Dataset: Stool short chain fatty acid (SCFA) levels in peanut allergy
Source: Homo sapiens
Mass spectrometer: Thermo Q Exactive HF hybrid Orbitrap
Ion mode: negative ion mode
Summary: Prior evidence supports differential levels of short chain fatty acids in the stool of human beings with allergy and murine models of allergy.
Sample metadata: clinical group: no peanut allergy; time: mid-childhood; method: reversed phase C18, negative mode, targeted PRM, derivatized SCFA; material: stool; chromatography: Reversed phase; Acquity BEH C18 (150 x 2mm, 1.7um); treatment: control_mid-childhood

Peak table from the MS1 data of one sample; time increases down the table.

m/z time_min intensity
248.996 10.73 7.5e3
296.126 10.73 7.2e3
245.002 10.73 7.1e3
345.039 10.73 7.0e3
477.018 10.73 7.0e3
242.875 10.73 8.3e3
171.066 10.73 7.8e3
184.889 10.73 7.5e3
163.941 10.73 7.3e3
251.015 10.73 6.6e3
286.097 10.73 1.7e4
185.118 10.73 8.9e3
398.991 10.73 7.9e3
229.874 10.73 7.8e3
242.990 10.73 6.1e3
214.994 10.74 2.0e4
361.050 10.74 7.5e3
185.027 10.74 7.4e3
377.045 10.74 6.6e3
289.033 10.74 6.2e3
299.017 10.74 6.1e3
235.990 10.74 1.3e4
293.003 10.74 7.2e3
331.039 10.74 7.0e3
372.995 10.75 1.7e4
245.005 10.75 9.0e3
311.834 10.75 7.8e3
279.955 10.75 7.3e3
302.900 10.75 6.8e3
420.842 10.75 6.5e3
315.182 10.75 1.7e4
322.996 10.75 8.5e3
227.011 10.75 7.1e3
282.950 10.75 6.9e3
247.020 10.75 6.5e3
368.979 10.75 6.3e3
187.941 10.76 7.4e3
301.028 10.76 6.8e3
162.998 10.76 6.7e3
187.018 10.76 6.5e3
379.004 10.76 6.5e3
161.913 10.76 6.0e3
150.946 10.76 7.6e3
166.926 10.77 8.9e3
236.979 10.77 7.8e3
156.894 10.77 7.5e3
329.023 10.77 7.0e3
159.981 10.77 6.4e3
429.001 10.77 7.8e3
188.887 10.77 6.5e3
377.274 10.77 6.4e3
282.982 10.77 8.8e3
367.060 10.77 8.0e3
319.019 10.77 7.7e3
153.868 10.77 6.8e3
262.992 10.78 6.9e3
174.998 10.79 9.2e3
262.852 10.79 7.2e3
258.981 10.79 6.8e3
331.059 10.79 6.6e3
285.037 10.79 6.3e3
485.025 10.79 7.7e3
407.036 10.79 6.6e3
409.031 10.79 7.9e3
248.996 10.79 7.6e3
259.934 10.79 7.2e3
235.020 10.80 6.7e3
258.916 10.80 6.5e3
306.982 10.80 1.2e4
394.977 10.80 9.4e3
310.978 10.80 8.9e3
154.995 10.80 8.8e3
333.939 10.80 7.7e3
251.032 10.80 6.6e3
171.066 10.80 6.4e3
236.999 10.81 9.5e3
292.011 10.81 8.1e3
227.011 10.81 7.8e3
285.001 10.81 7.3e3
254.990 10.81 7.1e3
256.890 10.81 1.4e4
267.027 10.81 8.3e3
152.996 10.81 6.6e3
230.900 10.81 6.6e3
248.080 10.82 9.0e3
343.080 10.82 8.5e3
315.064 10.82 6.6e3
293.003 10.82 6.5e3
267.909 10.82 6.4e3
212.997 10.82 6.0e3
254.892 10.82 1.6e4
393.000 10.82 9.6e3
299.012 10.82 7.9e3
150.946 10.82 6.6e3
239.015 10.82 6.5e3
299.064 10.82 6.5e3
217.854 10.82 6.2e3
272.045 10.83 1.3e4
216.993 10.83 8.7e3
397.227 10.83 7.8e3
187.888 10.83 6.9e3
187.134 10.83 9.5e3
297.037 10.83 7.0e3
156.894 10.83 6.9e3
420.842 10.84 7.3e3
305.119 10.84 9.7e3
354.984 10.84 8.4e3
351.124 10.85 1.5e4
165.894 10.85 9.7e3
279.955 10.85 8.9e3
356.230 10.85 7.4e3
161.913 10.85 7.0e3
188.887 10.85 6.6e3
319.019 10.85 5.9e3
306.999 10.85 8.0e3
298.888 10.85 6.9e3
334.994 10.85 8.7e3
422.184 10.85 8.6e3
327.192 10.85 8.3e3
344.997 10.85 7.8e3
318.876 10.85 6.9e3
324.140 10.86 1.6e4
278.134 10.86 1.4e4
393.020 10.86 7.3e3
247.020 10.86 7.0e3
187.018 10.86 7.4e3
333.939 10.86 6.2e3
235.990 10.87 1.4e4
409.051 10.87 6.4e3
377.045 10.87 8.0e3
398.990 10.87 6.9e3
364.878 10.87 6.2e3
466.998 10.88 8.6e3
286.976 10.88 8.2e3
191.107 10.88 6.8e3
184.918 10.88 6.5e3
459.048 10.88 6.4e3
159.893 10.88 9.1e3
322.994 10.88 7.6e3
234.934 10.88 6.1e3
457.033 10.88 5.9e3
447.135 10.89 2.0e4
319.023 10.89 8.3e3
329.023 10.89 7.9e3
166.014 10.89 7.2e3
258.916 10.89 6.9e3
174.998 10.90 8.4e3
229.901 10.90 8.3e3
237.016 10.90 6.6e3
245.005 10.90 8.7e3
265.143 10.90 8.3e3
330.900 10.91 8.4e3
368.980 10.91 9.1e3
490.996 10.91 7.3e3
446.907 10.91 7.0e3
279.955 10.91 7.0e3
314.989 10.92 1.9e4
262.852 10.92 7.6e3
221.903 10.92 6.4e3
230.909 10.92 8.4e3
409.051 10.92 7.9e3
165.894 10.92 7.3e3
359.034 10.92 7.0e3
219.845 10.92 6.5e3
289.008 10.93 6.2e3
361.064 10.93 1.7e4
297.048 10.93 1.3e4
315.058 10.93 1.0e4
475.023 10.94 8.0e3
254.990 10.94 7.3e3
229.874 10.94 6.8e3
335.054 10.94 6.9e3
269.053 10.94 6.9e3
267.010 10.95 7.0e3
187.888 10.95 6.9e3
434.992 10.95 6.9e3
344.979 10.95 6.4e3
397.051 10.95 6.4e3
174.914 10.95 6.1e3
377.045 10.95 8.1e3
166.014 10.95 6.9e3
439.022 10.95 6.6e3
318.875 10.95 6.5e3
